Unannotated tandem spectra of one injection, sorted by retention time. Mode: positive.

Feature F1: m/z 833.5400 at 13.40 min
strong (>30%): 298.941 327.230 489.115 533.326 607.313 689.371 815.437 816.523
medium (5-30%): 265.197 281.026 283.219 401.234 507.201 551.158 563.287 573.500 581.142 591.493 625.208 703.461 749.074 773.392

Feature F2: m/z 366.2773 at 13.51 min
strong (>30%): 121.028 211.168
medium (5-30%): 229.176
weak (<5%): 89.035 209.247 348.243 349.265

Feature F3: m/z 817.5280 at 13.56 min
strong (>30%): 283.009
medium (5-30%): 535.489 557.467 575.578
weak (<5%): 203.090 264.989 547.237 609.314 799.551 800.704

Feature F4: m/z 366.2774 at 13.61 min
strong (>30%): 120.979
medium (5-30%): 89.043 211.190 229.158 306.355 348.211 349.226
weak (<5%): 85.096 97.109 123.095 137.159 210.078 279.265 281.023 291.966 307.207 309.256 322.107 324.403 330.282 331.095 339.199

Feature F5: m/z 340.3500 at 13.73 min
strong (>30%): 305.354 322.394 323.357 340.349
medium (5-30%): 304.326
weak (<5%): 110.123 111.084 114.080 125.165 126.146 128.161 129.171 140.085 149.156 150.145 157.181 171.224 185.237 214.242 241.290 270.320 303.353

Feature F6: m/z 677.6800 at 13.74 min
strong (>30%): 338.395 339.363 340.334
weak (<5%): 304.371 322.313 323.329

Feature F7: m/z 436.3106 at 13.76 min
strong (>30%): 376.289 436.311
medium (5-30%): 394.300
weak (<5%): 98.975

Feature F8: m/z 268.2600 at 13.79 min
strong (>30%): 233.233 251.247
weak (<5%): 100.074 111.148 123.119 125.153 135.179 137.162 139.186 142.152 149.107 151.183 153.113 156.196 170.212 177.129 184.131 198.169 212.201 226.278 250.294

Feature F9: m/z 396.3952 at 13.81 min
strong (>30%): 157.991 160.007 172.007 186.022 200.038 256.100 360.311 378.321
medium (5-30%): 123.117 128.954 174.022 176.001 188.038 211.079 214.054 228.070 242.086 270.112 284.131 298.148 334.359 379.328

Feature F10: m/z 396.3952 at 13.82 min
strong (>30%): 256.111 298.083 312.105 360.282 378.328 379.182
medium (5-30%): 171.989 186.060 209.222 214.138 242.171 283.142 284.203 291.091 293.133 294.161 309.186 323.234 337.101 338.250 339.158 354.216

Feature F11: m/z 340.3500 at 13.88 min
strong (>30%): 305.305 323.299
medium (5-30%): 304.322 322.338
weak (<5%): 95.092 97.122 112.110 124.157 125.076 136.171 150.198 171.192 199.193 206.167 213.205 228.203 241.203 255.320 269.220 284.258 303.319 305.935

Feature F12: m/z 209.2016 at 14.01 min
strong (>30%): 139.154 149.049 167.171 182.215 191.132
medium (5-30%): 100.111 113.060 151.096 152.163 153.192
weak (<5%): 111.150 133.169 145.083 168.091 168.991 177.112 181.032

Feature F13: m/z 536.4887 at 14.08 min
strong (>30%): 239.140 379.293 519.418
medium (5-30%): 518.593
weak (<5%): 133.017 141.138 177.174 221.107 229.138 273.161 281.053 451.080 476.230 477.249 478.180 479.223 493.037 501.318 503.165 504.233 520.136 527.582

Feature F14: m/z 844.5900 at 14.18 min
strong (>30%): 626.342 759.430 788.485
medium (5-30%): 184.156 220.219 465.334 497.605 511.413 549.255 581.395 637.255 644.159 652.301 658.737 701.480 714.414 741.890 760.301 787.616 807.332 825.939 826.661

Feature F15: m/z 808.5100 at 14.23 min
strong (>30%): 808.516
medium (5-30%): 152.007 219.175 370.175 371.178 372.180 589.345 590.348
weak (<5%): 153.011 220.178 221.181 241.157 242.160 243.163 588.343

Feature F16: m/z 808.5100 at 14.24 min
strong (>30%): 370.159 371.196 588.436 589.396 590.360
medium (5-30%): 241.200 372.180
weak (<5%): 242.180

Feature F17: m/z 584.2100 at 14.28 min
strong (>30%): 237.080 238.081 239.077
medium (5-30%): 311.099 313.097
weak (<5%): 163.061 312.100 357.068

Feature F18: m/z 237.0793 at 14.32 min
strong (>30%): 104.086 219.118
medium (5-30%): 105.093 109.147 121.114 137.175 138.110 152.170 159.126 163.129 177.183 178.089 179.136 191.133 195.154 201.093 209.182 218.179 220.188
weak (<5%): 153.117 172.197 175.098

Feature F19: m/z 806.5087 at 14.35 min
strong (>30%): 806.517
medium (5-30%): 370.123 588.322
weak (<5%): 241.171

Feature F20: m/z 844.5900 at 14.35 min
strong (>30%): 408.295 626.319 694.571 781.458 784.515 787.359 826.723 827.604
medium (5-30%): 286.092 390.172 507.352 517.059 644.248 672.485 679.021 695.199 712.697 757.257 800.569 801.430 809.437 812.577

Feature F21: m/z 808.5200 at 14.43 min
strong (>30%): 808.516
medium (5-30%): 152.007 370.174 371.178 589.344 590.348
weak (<5%): 153.010 184.075 187.028 219.175 220.178 241.156 242.161 372.180 408.386 461.680 474.389 588.339 616.430 640.259 696.312 760.672

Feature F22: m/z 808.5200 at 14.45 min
strong (>30%): 371.198 589.474 590.486 752.492
medium (5-30%): 370.195 372.270 588.517 618.654 623.671 625.445 658.214 679.617 696.475 723.428 747.309 748.484 749.562 750.308 751.458 764.961 790.588 791.556

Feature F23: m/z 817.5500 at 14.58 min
strong (>30%): 219.158 744.330
medium (5-30%): 203.167 235.241 632.477 688.268 742.614 757.450 759.196 799.463 800.681
weak (<5%): 179.098 283.054 371.148 461.306 519.372 520.271 576.255 631.800 732.399 741.607 761.541

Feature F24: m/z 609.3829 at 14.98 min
strong (>30%): 419.226 475.260 549.229 591.332
medium (5-30%): 363.230 451.100 459.203 479.232 495.464 527.044 533.230 534.531 535.383 547.451 548.568 551.144 552.393 553.364 565.234 572.328 592.459 600.562

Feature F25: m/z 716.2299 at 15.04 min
strong (>30%): 237.080 341.018 355.071
medium (5-30%): 149.045 221.085 223.064 225.043 266.999 281.052 285.011 299.062 359.029 371.101 429.090
weak (<5%): 133.087 147.066 163.061 207.033 239.096 311.098 326.958 339.042

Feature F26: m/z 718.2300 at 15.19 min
strong (>30%): 431.045 669.136 683.232
medium (5-30%): 283.089 297.222 355.144 371.110 372.104 373.121 429.016 430.109 445.088 446.081 447.196 633.177 653.263 658.422 667.912 682.223 700.498 701.529
weak (<5%): 699.532

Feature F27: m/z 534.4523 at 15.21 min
strong (>30%): 516.376 517.278 534.450
medium (5-30%): 385.155 404.224 407.221 421.399 446.750 449.104 450.031 452.421 453.211 455.333 471.137 474.194 475.124 477.195 491.101 498.279 499.253 525.743 528.814

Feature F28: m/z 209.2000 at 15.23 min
strong (>30%): 139.100 149.004 167.088 182.206 191.065
medium (5-30%): 151.153 163.100 166.184 181.128
weak (<5%): 86.104 99.123 107.102 113.114 135.133 150.144 165.185 173.137 177.012

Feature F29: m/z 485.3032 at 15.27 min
strong (>30%): 105.937 110.130 123.042 154.124 164.921 181.084 195.100 209.079 223.095 235.141 253.142 256.264 297.132 323.319 353.196 367.199 425.184 468.379

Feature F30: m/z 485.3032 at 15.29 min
strong (>30%): 425.189 427.251 467.308
medium (5-30%): 195.132 325.286 339.234 353.236 355.175 359.274 367.175 395.410 397.269 400.033 411.267 424.496 426.201 441.161 442.950 466.502 468.349 476.171 477.176

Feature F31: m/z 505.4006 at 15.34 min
strong (>30%): 488.376 496.908 497.513
medium (5-30%): 134.038 357.176 385.261 411.357 417.379 418.486 421.125 429.465 435.007 443.437 445.204 446.052 447.246 463.280 464.296 470.446 473.433 487.469 489.099

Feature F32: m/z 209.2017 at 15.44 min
strong (>30%): 148.991 167.106 191.064
medium (5-30%): 100.062 124.103 151.119 152.175 153.172 163.146 192.179
weak (<5%): 68.894 121.119 125.052 126.169 135.042 137.098 147.162 165.161 166.142 168.136 173.208 181.226

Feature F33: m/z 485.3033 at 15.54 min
strong (>30%): 355.238 359.252 397.055 424.696 425.318 427.126 449.189 467.375 468.437
medium (5-30%): 181.131 279.267 281.233 297.150 325.139 353.308 379.317 411.201 426.311 429.232 441.079 476.252 477.048

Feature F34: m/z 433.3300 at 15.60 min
strong (>30%): 127.096 141.134 275.127 289.103
medium (5-30%): 99.116 149.009 293.173 307.247 320.969 323.011 345.333 373.142 375.099 415.327 416.273
weak (<5%): 287.709 302.950 359.316 377.250 389.207 397.286 424.899

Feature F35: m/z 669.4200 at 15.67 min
strong (>30%): 611.303 651.256
medium (5-30%): 355.200 357.304 363.253 397.339 437.215 439.122 453.487 465.355 481.378 507.300 519.668 539.307 557.263 573.408 606.313 607.496 609.227 625.304 630.998 660.744

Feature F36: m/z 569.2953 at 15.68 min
strong (>30%): 457.170
medium (5-30%): 401.108 513.233
weak (<5%): 345.044

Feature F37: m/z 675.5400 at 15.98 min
strong (>30%): 184.031
medium (5-30%): 657.489
weak (<5%): 313.209 545.409 587.603 590.078 591.029 615.296 616.344 617.436 619.343 630.988 632.320 639.519 643.327 658.439

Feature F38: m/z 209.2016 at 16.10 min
strong (>30%): 149.138 167.082 191.094
medium (5-30%): 113.066 124.152 135.106 139.095 151.122 163.209 192.179
weak (<5%): 111.066 121.050 137.090 138.184 165.194 177.048 187.231 193.149 206.246

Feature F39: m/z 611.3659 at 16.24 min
strong (>30%): 499.241 500.244
medium (5-30%): 443.179 444.182 555.304 556.308
weak (<5%): 501.248 611.367

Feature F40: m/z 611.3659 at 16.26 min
strong (>30%): 500.130 555.182 555.893
medium (5-30%): 499.236

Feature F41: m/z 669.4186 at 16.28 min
strong (>30%): 611.391
medium (5-30%): 595.304 651.362
weak (<5%): 191.132 253.126 299.105 313.193 315.196 361.445 413.395 455.028 495.332 511.136 526.084 539.309 553.456 555.178 571.652 600.976 612.379 625.330 626.537

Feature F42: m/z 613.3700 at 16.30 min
strong (>30%): 500.244 501.248
medium (5-30%): 444.182 445.184 499.242 557.310
weak (<5%): 443.179 556.308 613.377

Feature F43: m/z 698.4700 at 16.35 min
strong (>30%): 611.346
medium (5-30%): 639.450 680.464 681.468
weak (<5%): 453.312 467.460 469.307 481.466 544.152 555.403 585.354 594.423 597.407 600.211 612.063 613.133 616.397 625.162 638.302 640.327 653.944 662.963

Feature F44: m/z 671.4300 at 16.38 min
strong (>30%): 541.314 559.324 612.407 615.451 671.438
medium (5-30%): 375.241 431.282 485.335 487.346 503.359 611.323 613.363 653.255
weak (<5%): 367.206 447.528 499.378 519.537 525.345 559.988 583.431 636.607 654.573

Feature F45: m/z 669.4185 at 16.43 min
strong (>30%): 611.458
medium (5-30%): 439.377 441.843 523.275 529.517 555.325 609.333 613.540 626.252 651.332
weak (<5%): 193.107 321.232 322.181 329.042 433.277 470.381 493.385 539.630 571.625 584.158 591.448 620.735

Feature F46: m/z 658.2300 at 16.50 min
strong (>30%): 237.080 238.080 239.077
medium (5-30%): 163.061 311.099
weak (<5%): 165.057 281.051 312.100 313.096

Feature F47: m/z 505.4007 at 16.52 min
strong (>30%): 487.433 497.131 505.405
medium (5-30%): 283.185 357.365 371.087 420.002 421.067 445.185 446.227 447.342 448.357 449.390 459.427 460.460 462.172 469.369 486.766 488.290 498.816
weak (<5%): 405.194 473.184

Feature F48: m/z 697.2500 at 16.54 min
strong (>30%): 612.136 637.097 638.392 661.201 679.425 680.522
medium (5-30%): 340.275 367.334 409.322 423.323 495.246 535.479 567.373 585.371 599.527 609.469 613.014 623.357 639.315 653.659 678.522 685.790

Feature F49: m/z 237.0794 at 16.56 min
strong (>30%): 104.141 219.118
medium (5-30%): 123.133 138.183 152.128 158.963 171.176 172.081 177.114 179.177 180.201 191.177 201.225 209.142 218.100 220.136
weak (<5%): 109.109 113.122 161.103 163.115 195.204 205.085

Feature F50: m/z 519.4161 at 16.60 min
strong (>30%): 501.286
medium (5-30%): 329.044 333.122 369.384 371.309 387.201 391.279 393.032 401.253 421.756 425.104 431.143 434.435 445.336 457.287 459.065 460.019 461.254 473.050 475.215 502.210 510.531

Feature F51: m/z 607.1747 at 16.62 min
strong (>30%): 163.031 237.062 311.069 385.061 551.344
medium (5-30%): 133.059 181.031 355.119 495.310 503.093 547.123 549.313 550.700 588.610 589.449 590.490
weak (<5%): 149.050 207.063 281.092 477.318 548.542 576.992

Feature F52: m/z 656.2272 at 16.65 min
strong (>30%): 607.160
medium (5-30%): 237.058 606.535
weak (<5%): 311.070 371.077 385.003 445.107

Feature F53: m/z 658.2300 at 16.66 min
strong (>30%): 237.080 239.076
medium (5-30%): 163.061 238.081
weak (<5%): 165.058 299.060 311.098 312.100 313.096

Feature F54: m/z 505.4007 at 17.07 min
strong (>30%): 496.964 505.407
medium (5-30%): 281.190 282.138 416.957 418.991 420.142 421.074 431.262 443.269 445.118 446.092 447.272 470.276 487.434 488.330
weak (<5%): 283.067 361.177 385.298 464.196 469.305 473.703

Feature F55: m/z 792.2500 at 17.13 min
strong (>30%): 505.026 742.514 743.179 757.064
medium (5-30%): 184.095 280.934 357.108 371.143 373.163 428.986 431.153 446.242 447.180 503.140 504.126 521.235 707.324 733.469 741.262 748.782 760.579 774.709

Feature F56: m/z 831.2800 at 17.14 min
strong (>30%): 184.074 647.492
medium (5-30%): 159.035 222.015 233.041 547.219 581.425 648.492 771.482
weak (<5%): 706.013

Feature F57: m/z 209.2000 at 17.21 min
strong (>30%): 139.123 149.010 167.099 191.070
medium (5-30%): 100.106 121.115 151.043 152.167 192.153
weak (<5%): 55.005 81.116 111.119 123.089 133.133 135.072 137.131 138.169 140.149 168.085 177.180

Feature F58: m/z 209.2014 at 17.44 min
strong (>30%): 139.111 149.027 152.158 167.074 182.200 191.126
medium (5-30%): 100.138 113.094 124.128 151.185 153.116 163.108 177.140 181.180 192.228
weak (<5%): 109.148 127.060 133.120 138.141 165.121 166.151 167.949

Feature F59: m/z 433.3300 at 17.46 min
strong (>30%): 127.072 141.125 275.122 289.145
medium (5-30%): 99.099 149.055 288.206 293.197 307.243 321.044 322.997 373.141 375.154 415.364 416.295
weak (<5%): 167.068 223.147 305.172 313.122 371.300 377.249 387.158

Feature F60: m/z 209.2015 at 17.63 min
strong (>30%): 139.153 149.005 166.942 191.044
medium (5-30%): 113.080 123.103 135.083 151.063 163.020 181.150 192.141
weak (<5%): 103.074 111.061 121.076 125.168 133.118 147.130 150.193 167.957 173.129 177.148 206.256

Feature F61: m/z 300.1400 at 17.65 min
strong (>30%): 282.154 283.078
medium (5-30%): 212.208 240.127 240.981 242.066 258.136 265.202
weak (<5%): 245.085 281.239

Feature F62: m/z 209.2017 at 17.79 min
strong (>30%): 139.142 149.038 167.073 191.093
medium (5-30%): 100.108 152.170 181.225 192.215
weak (<5%): 110.081 111.127 113.115 123.121 125.143 138.140 145.140 151.169 164.946 177.173

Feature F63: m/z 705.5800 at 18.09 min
strong (>30%): 184.074
medium (5-30%): 185.077 186.078
weak (<5%): 125.000

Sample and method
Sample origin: Homo sapiens
Acquired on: LTQ Velos ETD
Study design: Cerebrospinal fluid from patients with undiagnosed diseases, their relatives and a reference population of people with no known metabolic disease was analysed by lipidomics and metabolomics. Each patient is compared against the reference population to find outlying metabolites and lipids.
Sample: clinical group: reference population, no known metabolic disease; material: cerebrospinal fluid; method: LC-MS/MS lipidomics, positive mode
Project: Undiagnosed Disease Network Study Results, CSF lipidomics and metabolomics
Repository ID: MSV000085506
